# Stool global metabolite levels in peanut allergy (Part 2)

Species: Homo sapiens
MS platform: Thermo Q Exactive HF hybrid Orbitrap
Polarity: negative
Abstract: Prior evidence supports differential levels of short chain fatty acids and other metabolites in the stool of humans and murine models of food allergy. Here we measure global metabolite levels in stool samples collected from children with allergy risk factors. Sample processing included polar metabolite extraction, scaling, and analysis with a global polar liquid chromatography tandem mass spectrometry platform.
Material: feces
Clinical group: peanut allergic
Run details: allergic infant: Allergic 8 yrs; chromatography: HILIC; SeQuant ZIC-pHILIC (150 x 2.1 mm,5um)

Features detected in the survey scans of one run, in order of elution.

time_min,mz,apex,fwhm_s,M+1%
4.26,215.0492,4.4e4,23,-
4.28,255.0875,6.4e4,14,-
4.28,167.0342,4.6e4,23,-
4.28,243.1492,4.6e4,15,-
4.30,92.0576,2.6e5,29,-
4.30,180.0154,1.8e5,29,-
4.30,459.0064,1.2e5,32,-
4.30,229.1191,1.0e5,44,-
4.30,168.0296,7.4e4,14,-
4.30,216.0954,7.0e4,43,-
4.30,181.0502,6.2e4,18,-
4.30,80.0107,5.8e4,27,-
4.30,195.0852,4.4e4,5,-
4.30,244.1633,4.4e4,30,-
4.33,550.9989,1.6e5,22,27
4.33,255.2328,1.5e5,97,-
4.33,106.0401,1.3e5,32,-
4.33,211.0607,1.2e5,37,-
4.33,135.0722,1.0e5,24,-
4.33,91.0697,8.5e4,19,-
4.33,132.0447,7.5e4,13,-
4.33,285.0981,6.7e4,16,-
4.33,284.1586,6.5e4,7,-
4.33,199.1082,5.0e4,7,-
4.35,93.0335,2.6e5,57,-
4.35,461.9969,1.9e5,37,-
4.35,143.1070,1.9e5,15,-
4.35,138.0189,1.5e5,14,-
4.35,215.1396,1.4e5,52,-
4.35,170.4420,7.5e4,15,-
4.35,170.0816,7.4e4,25,-
4.35,235.1702,6.5e4,10,-
4.35,80.9641,5.2e4,4,-
4.35,273.1708,5.2e4,13,-
4.35,220.6405,5.1e4,14,-
4.37,423.2135,1.1e5,33,-
4.37,253.0717,9.4e4,23,-
4.37,554.9928,8.4e4,14,-
4.37,219.6328,7.6e4,10,-
4.37,199.1701,6.1e4,9,-
